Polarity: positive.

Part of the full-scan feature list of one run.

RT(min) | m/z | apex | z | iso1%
16.21 | 101.506 | 1.0e1 | - | -
16.21 | 705.708 | 1.0e1 | - | -
16.21 | 732.738 | 1.0e1 | - | -
16.22 | 565.551 | 3.1e1 | - | -
16.22 | 589.558 | 3.0e1 | - | -
16.22 | 624.651 | 3.0e1 | - | -
16.22 | 575.544 | 2.3e1 | - | -
16.22 | 573.510 | 1.9e1 | - | -
16.23 | 562.543 | 4.4e1 | - | -
16.23 | 621.628 | 3.7e1 | - | -
16.23 | 588.551 | 3.5e1 | - | -
16.23 | 182.195 | 2.4e1 | - | -
16.23 | 619.592 | 2.3e1 | - | -
16.23 | 520.480 | 2.1e1 | - | -
16.23 | 494.484 | 1.6e1 | - | -
16.23 | 215.128 | 1.6e1 | - | -
16.23 | 500.525 | 1.1e1 | - | -
16.23 | 142.997 | 1.1e1 | - | -
16.23 | 759.734 | 7.0e0 | - | -
16.24 | 593.583 | 3.1e1 | - | -
16.24 | 689.679 | 1.7e1 | - | -
16.24 | 470.475 | 1.4e1 | - | -
16.24 | 102.130 | 3.5e1 | - | -
16.24 | 182.974 | 3.3e1 | - | -
16.24 | 537.518 | 2.6e1 | - | -
16.24 | 217.114 | 2.1e1 | - | -
16.24 | 339.346 | 1.7e1 | - | -
16.24 | 556.479 | 1.0e1 | - | -
16.25 | 536.522 | 3.6e1 | - | -
16.25 | 586.532 | 2.3e1 | - | -
16.25 | 531.423 | 1.6e1 | - | -
16.25 | 527.541 | 1.5e1 | - | -
16.25 | 757.704 | 5.1e0 | - | -
16.26 | 602.575 | 3.1e1 | - | -
16.26 | 494.469 | 2.2e1 | - | -
16.26 | 587.523 | 1.9e1 | - | -
16.26 | 684.660 | 1.3e1 | - | -
16.26 | 102.095 | 1.2e1 | - | -
16.26 | 626.554 | 1.2e1 | - | -
16.27 | 648.649 | 4.1e1 | - | -
16.27 | 595.596 | 3.0e1 | - | -
16.27 | 605.574 | 3.0e1 | - | -
16.27 | 583.597 | 2.2e1 | - | -
16.27 | 514.535 | 1.9e1 | - | -
16.27 | 228.210 | 1.1e1 | - | -
16.28 | 620.625 | 3.7e1 | - | -
16.28 | 660.647 | 2.5e1 | - | -
16.28 | 136.026 | 1.8e1 | - | -
16.28 | 612.535 | 1.7e1 | - | -
16.28 | 484.494 | 1.4e1 | - | -
16.28 | 506.484 | 1.4e1 | - | -
16.28 | 654.564 | 8.1e0 | - | -
16.28 | 750.557 | 5.1e0 | - | -
16.29 | 113.017 | 1.4e1 | - | -
16.29 | 715.669 | 1.3e1 | - | -
16.29 | 337.344 | 1.1e1 | - | -
16.29 | 662.673 | 3.7e1 | - | -
16.29 | 273.167 | 2.7e1 | - | -
16.29 | 665.672 | 1.9e1 | - | -
16.29 | 546.513 | 1.9e1 | - | -
16.29 | 584.599 | 1.9e1 | - | -
16.29 | 217.111 | 1.3e1 | - | -
16.29 | 181.989 | 4.8e0 | - | -
16.30 | 636.651 | 4.5e1 | - | -
16.30 | 623.639 | 2.7e1 | - | -
16.30 | 631.606 | 2.3e1 | - | -
16.30 | 406.335 | 2.2e1 | - | -
16.30 | 186.986 | 1.9e1 | - | -
16.31 | 534.514 | 3.1e1 | - | -
16.31 | 110.020 | 1.5e1 | - | -
16.31 | 559.504 | 1.2e1 | - | -
16.31 | 928.269 | 1.1e1 | - | -
16.31 | 101.512 | 9.1e0 | - | -
16.32 | 630.594 | 3.8e1 | - | -
16.32 | 690.699 | 3.1e1 | - | -
16.32 | 482.461 | 2.1e1 | - | -
16.32 | 653.664 | 1.7e1 | - | -
16.32 | 509.482 | 1.5e1 | - | -
16.33 | 674.656 | 3.1e1 | - | -
16.33 | 702.690 | 2.7e1 | - | -
16.33 | 535.495 | 2.3e1 | - | -
16.33 | 561.522 | 1.8e1 | - | -
16.33 | 641.607 | 1.5e1 | - | -
16.33 | 310.309 | 8.1e0 | - | -
16.34 | 664.666 | 4.4e1 | - | -
16.34 | 622.636 | 4.3e1 | - | -
16.34 | 553.558 | 3.2e1 | - | -
16.34 | 569.586 | 2.6e1 | - | -
16.34 | 645.620 | 2.6e1 | - | -
16.34 | 547.492 | 2.2e1 | - | -
16.34 | 124.089 | 1.2e1 | - | -
16.34 | 623.502 | 8.5e0 | - | -
16.35 | 624.642 | 3.8e1 | - | -
16.35 | 143.961 | 3.0e1 | - | -
16.35 | 678.685 | 2.5e1 | - | -
16.35 | 655.604 | 1.5e1 | - | -
16.35 | 284.924 | 9.1e0 | - | -
16.35 | 477.430 | 8.1e0 | - | -
16.35 | 478.441 | 7.9e0 | - | -
16.35 | 648.638 | 3.5e1 | - | -
16.35 | 646.636 | 3.2e1 | - | -
16.35 | 652.683 | 3.0e1 | - | -
16.35 | 570.476 | 2.3e1 | - | -
16.35 | 519.463 | 1.6e1 | - | -
16.35 | 100.016 | 1.5e1 | - | -
16.35 | 697.628 | 8.1e0 | - | -
16.35 | 486.524 | 7.1e0 | - | -
16.36 | 635.632 | 2.7e1 | - | -
16.36 | 223.991 | 2.5e1 | - | -
16.36 | 544.478 | 1.4e1 | - | -
16.36 | 138.982 | 1.0e1 | - | -
16.36 | 129.989 | 8.8e0 | - | -
16.37 | 146.984 | 4.4e1 | - | -
16.37 | 668.638 | 2.1e1 | - | -
16.37 | 136.024 | 1.4e1 | - | -
16.37 | 484.478 | 1.3e1 | - | -
16.38 | 524.517 | 4.2e1 | - | -
16.38 | 549.515 | 2.9e1 | - | -
16.38 | 586.529 | 2.1e1 | - | -
16.38 | 686.650 | 1.7e1 | - | -
16.38 | 679.678 | 1.6e1 | - | -
16.38 | 729.698 | 1.3e1 | - | -
16.38 | 585.535 | 1.1e1 | - | -
16.39 | 590.575 | 4.5e1 | - | -
16.39 | 611.621 | 1.8e1 | - | -
16.40 | 141.967 | 3.5e1 | - | -
16.40 | 621.612 | 2.7e1 | - | -
16.40 | 601.554 | 2.5e1 | - | -
16.40 | 637.659 | 2.4e1 | - | -
16.40 | 532.478 | 1.8e1 | - | -
16.40 | 927.236 | 1.1e1 | - | -
16.40 | 112.116 | 1.1e1 | - | -
16.40 | 497.484 | 9.1e0 | - | -
16.40 | 512.519 | 2.6e1 | - | -
16.40 | 600.553 | 2.4e1 | - | -
16.41 | 562.537 | 3.8e1 | - | -
16.41 | 605.583 | 3.7e1 | - | -
16.41 | 553.551 | 3.1e1 | - | -
16.41 | 569.598 | 2.0e1 | - | -
16.41 | 284.921 | 1.2e1 | - | -
16.41 | 142.989 | 8.1e0 | - | -
16.42 | 612.184 | 4.6e1 | - | -
16.42 | 143.963 | 3.1e1 | - | -
16.42 | 561.523 | 2.6e1 | - | -
16.43 | 567.570 | 3.1e1 | - | -
16.43 | 603.569 | 2.7e1 | - | -
16.43 | 589.539 | 1.8e1 | - | -
16.44 | 570.481 | 2.0e1 | - | -
16.44 | 716.712 | 1.7e1 | - | -
16.44 | 727.646 | 1.1e1 | - | -
16.44 | 130.163 | 5.1e0 | - | -
16.45 | 634.626 | 4.5e1 | - | -
16.45 | 624.205 | 2.6e1 | - | -
16.45 | 563.543 | 2.3e1 | - | -
16.45 | 708.737 | 1.4e1 | - | -
16.45 | 788.620 | 1.1e1 | - | -
16.45 | 450.404 | 1.0e1 | - | -
16.46 | 548.518 | 3.7e1 | - | -
16.46 | 676.664 | 3.3e1 | 1 | 67
16.46 | 184.990 | 2.5e1 | - | -
16.46 | 617.581 | 2.2e1 | - | -
16.46 | 702.669 | 2.0e1 | - | -
16.46 | 663.656 | 1.9e1 | - | -
16.46 | 515.537 | 1.1e1 | - | -
16.46 | 554.568 | 4.1e1 | - | -
16.46 | 595.615 | 2.6e1 | - | -
16.46 | 561.510 | 2.2e1 | - | -
16.46 | 639.195 | 1.2e1 | - | -
16.47 | 664.659 | 3.1e1 | - | -
16.47 | 549.523 | 2.7e1 | - | -
16.47 | 406.332 | 2.6e1 | - | -
16.47 | 472.489 | 7.9e0 | - | -
16.48 | 524.528 | 3.2e1 | - | -
16.48 | 692.696 | 2.8e1 | - | -
16.48 | 112.520 | 1.4e1 | - | -
16.48 | 639.563 | 1.1e1 | - | -
16.49 | 634.618 | 3.7e1 | - | -
16.49 | 143.966 | 2.9e1 | - | -
16.49 | 508.487 | 2.0e1 | - | -
16.49 | 339.350 | 1.8e1 | - | -
16.49 | 531.427 | 1.6e1 | - | -
16.49 | 571.606 | 1.0e1 | - | -
16.50 | 620.614 | 4.5e1 | - | -
16.50 | 680.693 | 2.7e1 | - | -
16.50 | 651.653 | 2.1e1 | - | -
16.50 | 724.669 | 1.7e1 | - | -
16.51 | 632.612 | 3.9e1 | - | -
16.51 | 548.524 | 3.4e1 | - | -
16.51 | 577.543 | 2.6e1 | - | -
16.51 | 520.490 | 2.2e1 | - | -
16.51 | 547.511 | 2.0e1 | - | -
16.51 | 511.490 | 1.8e1 | - | -
16.51 | 484.490 | 1.2e1 | - | -
16.51 | 614.546 | 3.2e1 | - | -
16.51 | 674.659 | 2.4e1 | - | -
16.51 | 732.718 | 1.4e1 | - | -
16.52 | 572.522 | 2.1e1 | - | -
16.52 | 506.470 | 1.5e1 | - | -
16.52 | 129.992 | 1.2e1 | - | -
16.53 | 582.599 | 4.6e1 | - | -
16.53 | 610.634 | 4.5e1 | - | -
16.53 | 593.577 | 4.1e1 | - | -
16.53 | 522.510 | 2.7e1 | - | -
16.53 | 690.688 | 2.7e1 | - | -
16.53 | 657.618 | 1.6e1 | - | -
16.53 | 601.556 | 1.6e1 | - | -
16.53 | 105.958 | 1.3e1 | - | -
16.54 | 580.591 | 4.4e1 | - | -
16.54 | 273.174 | 4.1e1 | - | -
16.54 | 619.588 | 3.1e1 | - | -
16.54 | 575.534 | 2.0e1 | - | -
16.54 | 217.116 | 1.9e1 | - | -
16.54 | 443.339 | 1.6e1 | - | -
16.55 | 536.525 | 3.8e1 | - | -
16.55 | 553.549 | 2.4e1 | - | -
16.55 | 510.493 | 2.3e1 | - | -
16.55 | 633.636 | 1.7e1 | - | -
16.55 | 507.477 | 1.5e1 | - | -
16.55 | 543.586 | 7.1e0 | - | -
16.56 | 663.666 | 2.2e1 | - | -
16.56 | 532.486 | 1.6e1 | - | -
16.56 | 612.210 | 9.1e0 | - | -
16.56 | 569.466 | 8.8e0 | - | -
16.57 | 538.538 | 4.2e1 | - | -
16.57 | 644.609 | 2.3e1 | - | -
16.57 | 661.643 | 1.9e1 | - | -
16.57 | 100.512 | 1.6e1 | - | -
16.57 | 724.685 | 1.1e1 | - | -
16.57 | 750.670 | 9.1e0 | - | -
16.57 | 754.693 | 8.2e0 | - | -
16.57 | 711.667 | 6.1e0 | - | -
16.57 | 646.625 | 3.8e1 | - | -
16.57 | 540.551 | 3.1e1 | - | -
16.57 | 579.564 | 3.1e1 | - | -
16.57 | 635.628 | 2.5e1 | - | -
16.57 | 574.533 | 2.2e1 | - | -
16.57 | 759.227 | 8.9e0 | - | -
16.58 | 496.499 | 2.1e1 | - | -
16.58 | 668.621 | 1.8e1 | - | -
16.58 | 670.621 | 1.6e1 | - | -
16.58 | 525.512 | 1.6e1 | - | -
16.58 | 229.143 | 1.5e1 | - | -
16.58 | 480.446 | 1.2e1 | - | -
16.58 | 145.960 | 1.1e1 | - | -
16.59 | 102.130 | 4.3e1 | - | -
16.59 | 660.651 | 3.0e1 | - | -
16.59 | 510.503 | 2.6e1 | - | -
16.59 | 355.295 | 1.1e1 | - | -
16.60 | 620.617 | 4.6e1 | - | -
16.60 | 618.610 | 3.4e1 | - | -
16.60 | 102.088 | 1.8e1 | - | -
16.60 | 136.022 | 1.3e1 | - | -
16.60 | 715.201 | 1.1e1 | - | -
16.61 | 690.691 | 2.8e1 | - | -
16.61 | 611.633 | 2.4e1 | - | -
16.61 | 679.678 | 1.8e1 | - | -
16.61 | 182.967 | 1.8e1 | - | -
16.62 | 568.573 | 3.9e1 | - | -
16.62 | 589.549 | 2.2e1 | - | -
16.62 | 642.600 | 1.7e1 | - | -
16.62 | 715.185 | 1.3e1 | - | -
16.62 | 622.617 | 3.6e1 | - | -
16.62 | 593.582 | 2.6e1 | - | -
16.62 | 512.535 | 2.4e1 | - | -
16.62 | 603.563 | 2.3e1 | - | -
16.62 | 645.604 | 1.8e1 | - | -
16.62 | 141.964 | 1.7e1 | - | -
16.62 | 541.541 | 1.6e1 | - | -
16.62 | 927.217 | 9.6e0 | - | -
16.63 | 644.616 | 3.1e1 | - | -
16.63 | 562.547 | 3.0e1 | - | -
16.64 | 583.598 | 2.0e1 | - | -
16.66 | 508.498 | 1.4e1 | - | -
16.67 | 666.693 | 2.8e1 | - | -
16.67 | 605.583 | 2.7e1 | - | -
16.67 | 748.741 | 8.1e0 | - | -
16.68 | 436.354 | 4.2e1 | - | -
16.68 | 582.607 | 4.2e1 | - | -
16.68 | 630.608 | 2.8e1 | - | -
16.68 | 600.553 | 2.4e1 | - | -
16.68 | 496.487 | 2.1e1 | - | -
16.68 | 708.727 | 1.5e1 | - | -
16.68 | 241.186 | 4.1e0 | - | -
16.68 | 658.631 | 2.4e1 | - | -
16.68 | 736.767 | 8.1e0 | - | -
16.69 | 589.548 | 2.4e1 | - | -
16.69 | 551.536 | 2.4e1 | - | -
16.69 | 621.621 | 2.3e1 | - | -
16.69 | 553.552 | 2.0e1 | - | -
16.69 | 229.146 | 1.9e1 | - | -
16.69 | 519.460 | 1.7e1 | - | -
16.69 | 718.723 | 1.6e1 | - | -
16.69 | 250.188 | 1.1e1 | - | -
16.70 | 604.583 | 4.3e1 | - | -
16.70 | 664.666 | 3.9e1 | - | -
16.70 | 670.615 | 2.0e1 | - | -
16.70 | 500.528 | 1.1e1 | - | -
16.70 | 102.093 | 1.1e1 | - | -
16.70 | 140.994 | 9.1e0 | - | -
16.71 | 540.558 | 3.3e1 | - | -
16.71 | 678.692 | 2.6e1 | - | -
16.71 | 644.625 | 2.5e1 | - | -
16.71 | 170.104 | 1.5e1 | - | -
16.71 | 505.452 | 8.9e0 | - | -
16.71 | 715.195 | 8.1e0 | - | -
16.72 | 568.594 | 3.2e1 | - | -
16.72 | 637.647 | 2.3e1 | - | -
16.72 | 692.710 | 1.8e1 | - | -
16.72 | 531.460 | 1.1e1 | - | -
16.73 | 682.627 | 1.9e1 | - | -
16.73 | 498.501 | 1.9e1 | - | -
16.73 | 139.994 | 1.3e1 | - | -
16.73 | 531.372 | 1.1e1 | - | -
16.73 | 100.091 | 5.1e0 | - | -
16.73 | 548.523 | 3.3e1 | - | -
16.73 | 602.571 | 3.2e1 | 1 | 58
16.73 | 688.678 | 2.0e1 | - | -
16.73 | 559.498 | 1.7e1 | - | -
16.73 | 518.476 | 1.6e1 | - | -
16.73 | 265.966 | 1.4e1 | - | -
16.73 | 655.613 | 1.3e1 | - | -
16.73 | 136.026 | 1.1e1 | - | -
16.73 | 663.464 | 9.1e0 | - | -
16.74 | 564.551 | 4.5e1 | - | -
16.74 | 582.597 | 3.8e1 | - | -
16.74 | 662.659 | 2.7e1 | - | -
16.74 | 170.101 | 1.5e1 | - | -
16.74 | 265.975 | 1.0e1 | - | -
16.75 | 664.655 | 2.8e1 | - | -
16.75 | 103.961 | 2.2e1 | - | -
16.75 | 539.530 | 1.7e1 | - | -
16.75 | 627.574 | 1.5e1 | - | -
16.75 | 545.493 | 1.5e1 | - | -
16.75 | 516.426 | 9.1e0 | - | -
16.76 | 624.640 | 3.8e1 | - | -
16.76 | 716.699 | 1.7e1 | - | -
16.76 | 663.464 | 9.1e0 | - | -
16.77 | 550.533 | 4.1e1 | - | -
16.77 | 562.536 | 3.7e1 | - | -
16.77 | 579.567 | 2.9e1 | - | -
16.77 | 615.557 | 2.7e1 | - | -
16.77 | 525.517 | 1.7e1 | - | -
16.77 | 689.683 | 1.4e1 | - | -
16.77 | 226.958 | 1.2e1 | - | -
16.77 | 740.699 | 1.0e1 | - | -
16.78 | 526.532 | 3.6e1 | - | -
16.78 | 586.535 | 1.9e1 | - | -
16.79 | 646.638 | 3.6e1 | - | -
16.79 | 621.610 | 3.2e1 | - | -
16.79 | 607.600 | 2.7e1 | - | -
16.79 | 631.589 | 1.9e1 | - | -
16.79 | 129.992 | 1.5e1 | - | -
16.79 | 536.523 | 3.5e1 | - | -
16.79 | 660.644 | 3.4e1 | - | -
16.79 | 630.593 | 3.3e1 | - | -
16.79 | 111.024 | 2.5e1 | - | -
16.79 | 406.336 | 2.2e1 | - | -
16.79 | 494.481 | 1.3e1 | - | -
16.79 | 734.753 | 1.1e1 | - | -
16.80 | 149.030 | 3.0e1 | - | -
16.80 | 551.534 | 2.3e1 | - | -
16.80 | 550.191 | 2.2e1 | 1 | 38
16.80 | 589.554 | 2.1e1 | - | -
16.80 | 694.725 | 1.7e1 | - | -
16.80 | 504.437 | 1.4e1 | - | -
16.80 | 759.201 | 1.0e1 | - | -
16.81 | 576.548 | 3.9e1 | - | -
16.81 | 638.668 | 2.9e1 | - | -
16.81 | 605.576 | 2.8e1 | - | -
16.81 | 229.144 | 1.2e1 | - | -
16.81 | 173.082 | 8.0e0 | - | -
16.82 | 393.302 | 4.6e1 | - | -
16.82 | 568.576 | 4.2e1 | - | -
16.82 | 610.628 | 3.8e1 | 1 | 28
16.82 | 646.612 | 3.1e1 | - | -
16.82 | 539.548 | 2.4e1 | - | -
16.82 | 642.601 | 2.1e1 | - | -
16.82 | 482.470 | 1.4e1 | - | -
16.83 | 568.587 | 4.2e1 | - | -
16.83 | 508.487 | 2.3e1 | - | -
16.83 | 570.599 | 1.8e1 | - | -
16.83 | 555.567 | 1.7e1 | - | -
16.83 | 371.320 | 1.2e1 | - | -
16.84 | 487.363 | 2.4e1 | - | -
16.84 | 544.479 | 1.2e1 | - | -
16.84 | 158.966 | 1.1e1 | - | -
16.84 | 633.609 | 2.8e1 | - | -
16.84 | 575.540 | 2.2e1 | - | -
16.84 | 265.967 | 1.5e1 | - | -
16.84 | 339.347 | 1.1e1 | - | -
16.85 | 622.621 | 4.3e1 | - | -
16.85 | 546.503 | 2.5e1 | - | -
16.86 | 578.574 | 4.3e1 | - | -
16.86 | 576.556 | 3.3e1 | - | -
16.86 | 688.657 | 2.6e1 | - | -
16.86 | 615.573 | 2.5e1 | - | -
16.86 | 584.583 | 2.2e1 | - | -
16.86 | 601.548 | 2.0e1 | - | -
16.86 | 670.628 | 1.7e1 | - | -
16.86 | 572.513 | 1.7e1 | - | -
